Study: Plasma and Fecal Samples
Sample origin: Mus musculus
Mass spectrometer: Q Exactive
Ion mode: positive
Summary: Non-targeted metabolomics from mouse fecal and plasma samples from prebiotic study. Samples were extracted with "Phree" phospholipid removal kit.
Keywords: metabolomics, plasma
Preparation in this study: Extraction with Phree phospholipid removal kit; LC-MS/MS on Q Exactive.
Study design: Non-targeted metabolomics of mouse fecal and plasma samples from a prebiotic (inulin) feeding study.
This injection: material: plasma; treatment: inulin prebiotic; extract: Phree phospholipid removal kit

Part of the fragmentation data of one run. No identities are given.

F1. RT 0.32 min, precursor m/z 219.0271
Dominant (33-100%): 82.946
Intermediate (8-33%): 80.949	90.977	98.976	154.942	172.953	219.030
Minor (0-8%): 98.920	102.056	116.986	136.932	156.987	191.092

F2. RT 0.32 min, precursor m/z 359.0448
Dominant (33-100%): 269.049	359.044
Intermediate (8-33%): 199.991	204.025	257.049	287.059	301.039	339.038
Minor (0-8%): 132.004	191.041	255.033	261.046	281.033	315.054

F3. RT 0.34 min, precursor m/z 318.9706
Dominant (33-100%): 80.949	203.053
Intermediate (8-33%): 138.907	203.015	283.028
Minor (0-8%): 135.003	154.969

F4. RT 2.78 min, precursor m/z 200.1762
Dominant (33-100%): 128.951	158.961	176.982
Intermediate (8-33%): 88.969	90.977	107.951	114.972	125.961	135.946	146.962	153.956
Minor (0-8%): 90.948	96.962	155.118

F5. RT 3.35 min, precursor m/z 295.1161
Dominant (33-100%): 90.977	158.964	295.116
Intermediate (8-33%): 207.100
Minor (0-8%): 226.951	237.110

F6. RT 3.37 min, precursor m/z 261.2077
Dominant (33-100%): 261.208
Intermediate (8-33%): 178.134	193.158
Minor (0-8%): 152.118	237.909

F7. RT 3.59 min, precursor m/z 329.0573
Dominant (33-100%): 288.031	306.041
Intermediate (8-33%): 91.055
Minor (0-8%): 286.016	304.027	329.057

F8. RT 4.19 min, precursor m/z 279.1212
Dominant (33-100%): 279.122
Intermediate (8-33%): 201.047	219.057
Minor (0-8%): 80.949	81.071	95.087	99.956	109.102	123.118	149.024	191.105	196.973	233.115	261.767

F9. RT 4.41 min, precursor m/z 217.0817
Dominant (33-100%): 217.082
Intermediate (8-33%): 80.949
Minor (0-8%): 90.978	111.045	135.004	149.018

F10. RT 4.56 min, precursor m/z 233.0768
Dominant (33-100%): 233.077
Intermediate (8-33%): 215.089
Minor (0-8%): 137.068	158.929	164.920	215.067

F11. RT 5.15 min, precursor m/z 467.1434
Dominant (33-100%): 286.045	314.040	315.048	467.142
Intermediate (8-33%): 194.935	262.923	271.021	383.074
Minor (0-8%): 176.092	270.048	314.004	355.045

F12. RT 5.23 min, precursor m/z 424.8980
Dominant (33-100%): 90.977	220.935	288.922

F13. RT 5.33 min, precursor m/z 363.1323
Dominant (33-100%): 90.977	99.045	158.964	363.132
Intermediate (8-33%): 226.951	269.128	319.141
Minor (0-8%): 291.110

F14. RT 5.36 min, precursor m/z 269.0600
Dominant (33-100%): 246.044
Intermediate (8-33%): 228.033	264.055
Minor (0-8%): 132.988	174.024

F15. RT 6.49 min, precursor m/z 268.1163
Dominant (33-100%): 90.977	136.062
Intermediate (8-33%): 153.053	154.060	158.964
Minor (0-8%): 108.042	140.049	164.085

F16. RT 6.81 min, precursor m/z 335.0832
Dominant (33-100%): 253.017	254.025
Intermediate (8-33%): 236.015	335.082
Minor (0-8%): 311.050

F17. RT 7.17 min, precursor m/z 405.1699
Dominant (33-100%): 323.196	341.207
Intermediate (8-33%): 311.054	405.169
Minor (0-8%): 135.029	176.849	225.815	267.706	311.087

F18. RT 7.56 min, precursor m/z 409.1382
Dominant (33-100%): 273.144	323.101	409.137
Minor (0-8%): 279.111	349.117

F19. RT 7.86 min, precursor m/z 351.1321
Dominant (33-100%): 351.132
Intermediate (8-33%): 90.978
Minor (0-8%): 125.877	148.089	225.111	270.814	311.057

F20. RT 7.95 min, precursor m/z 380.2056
Dominant (33-100%): 380.205
Intermediate (8-33%): 153.066	278.137
Minor (0-8%): 262.774	271.724	280.153	311.039	311.075	324.142

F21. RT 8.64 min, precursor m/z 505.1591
Dominant (33-100%): 99.045	505.159
Intermediate (8-33%): 433.138	437.263
Minor (0-8%): 127.121	297.757	311.087	389.150	417.143	461.167

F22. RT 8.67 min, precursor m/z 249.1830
Dominant (33-100%): 249.183
Intermediate (8-33%): 84.960	125.987	143.997
Minor (0-8%): 135.116	184.952	213.075	224.960	244.774

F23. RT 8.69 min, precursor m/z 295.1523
Dominant (33-100%): 90.977	158.964	295.152
Minor (0-8%): 81.071	89.060	93.070	221.118	226.952	239.089	277.216

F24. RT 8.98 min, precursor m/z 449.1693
Dominant (33-100%): 449.169
Intermediate (8-33%): 99.045	377.149	407.121
Minor (0-8%): 335.100	363.134	381.201

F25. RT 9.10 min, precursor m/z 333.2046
Dominant (33-100%): 333.203
Intermediate (8-33%): 135.003
Minor (0-8%): 81.006	93.071	126.129	214.961	279.230	311.098	311.131

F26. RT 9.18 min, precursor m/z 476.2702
Dominant (33-100%): 433.233	476.265
Intermediate (8-33%): 89.060	133.086	313.274	415.223
Minor (0-8%): 120.967	195.004

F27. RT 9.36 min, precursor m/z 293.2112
Dominant (33-100%): 133.101	137.096	275.201	293.210
Intermediate (8-33%): 79.055	81.071	93.071	95.050	95.086	105.070	107.086	109.102	125.096	151.112

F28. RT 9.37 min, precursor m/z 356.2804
Dominant (33-100%): 315.192
Intermediate (8-33%): 90.977	220.935	288.922	315.229
Minor (0-8%): 187.111	333.199

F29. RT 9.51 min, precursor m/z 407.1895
Dominant (33-100%): 339.191
Intermediate (8-33%): 135.003	366.142
Minor (0-8%): 366.210

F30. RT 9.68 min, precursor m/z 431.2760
Dominant (33-100%): 90.977	158.964	226.952
Intermediate (8-33%): 413.279	431.277
Minor (0-8%): 262.259	346.138	368.389	408.651

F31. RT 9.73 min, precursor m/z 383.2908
Dominant (33-100%): 315.191
Intermediate (8-33%): 180.102	208.097	342.210
Minor (0-8%): 107.086

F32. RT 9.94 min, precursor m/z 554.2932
Dominant (33-100%): 409.220	439.231
Intermediate (8-33%): 353.157
Minor (0-8%): 307.152	309.168

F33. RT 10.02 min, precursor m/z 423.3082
Dominant (33-100%): 423.310
Intermediate (8-33%): 314.277	388.314
Minor (0-8%): 75.045	81.071	83.086	95.086	131.070	189.067	195.821	355.222	373.207

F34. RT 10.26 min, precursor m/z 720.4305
Dominant (33-100%): 720.431
Intermediate (8-33%): 304.264	306.280
Minor (0-8%): 247.846	324.397	664.363

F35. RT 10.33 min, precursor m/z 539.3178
Dominant (33-100%): 539.319
Intermediate (8-33%): 210.185	321.180	325.214	345.236	395.255
Minor (0-8%): 81.071	90.978	311.147	372.212	437.248	465.247

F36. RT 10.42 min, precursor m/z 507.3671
Dominant (33-100%): 507.366
Intermediate (8-33%): 105.070	122.097	321.239
Minor (0-8%): 81.071	100.906	179.092	192.021	222.992	456.313	459.976	471.416

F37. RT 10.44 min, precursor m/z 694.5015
Dominant (33-100%): 317.186	345.182	389.172
Intermediate (8-33%): 176.107	299.175	315.171	317.150	371.161	373.249	401.245	445.233	531.377
Minor (0-8%): 343.165	547.372

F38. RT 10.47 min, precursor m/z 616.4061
Dominant (33-100%): 257.081	275.092	285.076	303.086	331.154	349.165
Intermediate (8-33%): 229.086	231.102	247.097	267.065	303.159	359.149	377.160	433.222

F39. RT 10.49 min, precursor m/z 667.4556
Dominant (33-100%): 245.129	375.192	449.265
Intermediate (8-33%): 88.113	273.124	333.181	347.197	421.270	523.339
Minor (0-8%): 217.133	231.114	305.186	318.190	319.202

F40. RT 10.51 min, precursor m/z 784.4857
Dominant (33-100%): 124.938	461.204	784.486
Intermediate (8-33%): 142.948
Minor (0-8%): 176.992	192.023	198.973	279.824	512.401	555.018

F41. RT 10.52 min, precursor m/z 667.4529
Dominant (33-100%): 245.129	375.192	449.265
Intermediate (8-33%): 273.124	319.202	333.181	347.197	393.200	421.268	523.338
Minor (0-8%): 95.086	97.102	217.134	318.189

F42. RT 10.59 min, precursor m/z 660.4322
Dominant (33-100%): 189.055	191.071	207.065	217.049	235.060	263.055	291.123	319.119	393.191	467.264
Intermediate (8-33%): 263.128	309.132	337.129	365.196

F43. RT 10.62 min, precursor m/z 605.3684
Dominant (33-100%): 605.373
Intermediate (8-33%): 85.102	89.060	117.091	163.112	354.216	531.291
Minor (0-8%): 105.071	179.853	288.699	311.103	353.214	521.484	535.640

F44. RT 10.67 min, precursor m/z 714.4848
Dominant (33-100%): 320.149	422.218	496.291
Intermediate (8-33%): 190.087	218.082	264.087	280.264	292.154	306.279	322.166	348.144	366.154	394.223	468.295

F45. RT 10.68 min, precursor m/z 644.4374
Dominant (33-100%): 125.024	173.060	201.055	203.070	219.066	221.081	247.060	275.128	293.066	303.123	321.133	377.196
Intermediate (8-33%): 265.071	275.055

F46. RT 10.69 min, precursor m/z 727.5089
Dominant (33-100%): 284.128	286.144	302.139	330.134	376.139
Intermediate (8-33%): 256.133	312.123	314.139	332.149	348.145	358.130	386.196	394.150	404.207

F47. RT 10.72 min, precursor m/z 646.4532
Dominant (33-100%): 161.060	175.076	203.071	221.081	277.144	305.139	379.212
Intermediate (8-33%): 147.081	231.065	249.076	249.149	295.082	323.149	351.217

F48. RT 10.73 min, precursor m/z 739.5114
Dominant (33-100%): 219.065	268.133	270.149	296.128	298.144	314.139	342.134	344.150	388.139
Intermediate (8-33%): 275.128	326.139	360.145	406.150	462.213

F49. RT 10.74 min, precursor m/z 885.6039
Dominant (33-100%): 340.155	386.161	488.229	534.235
Intermediate (8-33%): 294.149	312.160	342.172	414.156	432.165	442.222	444.239	470.217	478.172	590.298

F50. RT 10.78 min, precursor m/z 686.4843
Dominant (33-100%): 187.076	215.071	219.065	233.081	243.066	261.076	263.092	289.144	307.082	317.139	391.212
Intermediate (8-33%): 275.128	335.150	363.217

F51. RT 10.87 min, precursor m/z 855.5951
Dominant (33-100%): 310.144	338.139	356.150	384.144	402.155	448.161	458.218
Intermediate (8-33%): 328.154	340.155	374.160	430.149	440.207	504.223	514.280

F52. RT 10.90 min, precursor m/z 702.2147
Dominant (33-100%): 223.064	285.010	299.062	355.070	359.029
Intermediate (8-33%): 91.058	149.045	167.056	225.043	227.023	268.979	281.052	371.102	429.089

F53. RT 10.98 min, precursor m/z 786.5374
Dominant (33-100%): 269.081	287.092	315.087	333.097	379.103	389.160	445.223
Intermediate (8-33%): 241.086	271.097	289.107	351.108	361.092	371.149	435.166

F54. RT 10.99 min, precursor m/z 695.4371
Dominant (33-100%): 241.086	269.081	287.092	315.087	333.097	389.160
Intermediate (8-33%): 213.091	259.097	289.107	343.154	351.108	361.092	371.149	445.223

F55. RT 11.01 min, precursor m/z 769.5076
Dominant (33-100%): 241.086	269.081
Intermediate (8-33%): 213.091	227.070	259.097	287.092	315.087	315.159	333.097	343.154	371.149	389.161	417.228	445.224

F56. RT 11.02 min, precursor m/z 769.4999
Dominant (33-100%): 241.086	269.081
Intermediate (8-33%): 199.076	213.091	227.070	259.097	287.092	315.086	315.160	333.097	343.154	371.150	417.228	445.223

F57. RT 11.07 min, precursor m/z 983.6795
Dominant (33-100%): 410.160	456.166	502.171
Intermediate (8-33%): 336.159	364.155	382.166	392.150	412.177	428.171	438.156	474.176	512.229	520.184	576.243

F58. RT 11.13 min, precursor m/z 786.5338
Dominant (33-100%): 241.086	269.081	315.086	333.098	445.221
Intermediate (8-33%): 213.091	227.072	287.091	343.155	371.150	379.105	389.161	417.228	519.297

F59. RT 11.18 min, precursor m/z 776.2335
Dominant (33-100%): 223.064	285.010	299.062	355.070	359.029
Intermediate (8-33%): 91.058	149.045	167.056	225.043	268.979	281.051	297.084	371.102	429.088

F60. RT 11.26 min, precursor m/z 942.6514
Dominant (33-100%): 323.091	341.103	387.108	443.169
Intermediate (8-33%): 267.103	295.096	313.108	359.115	369.098	397.165	405.120	451.123	507.188	573.307
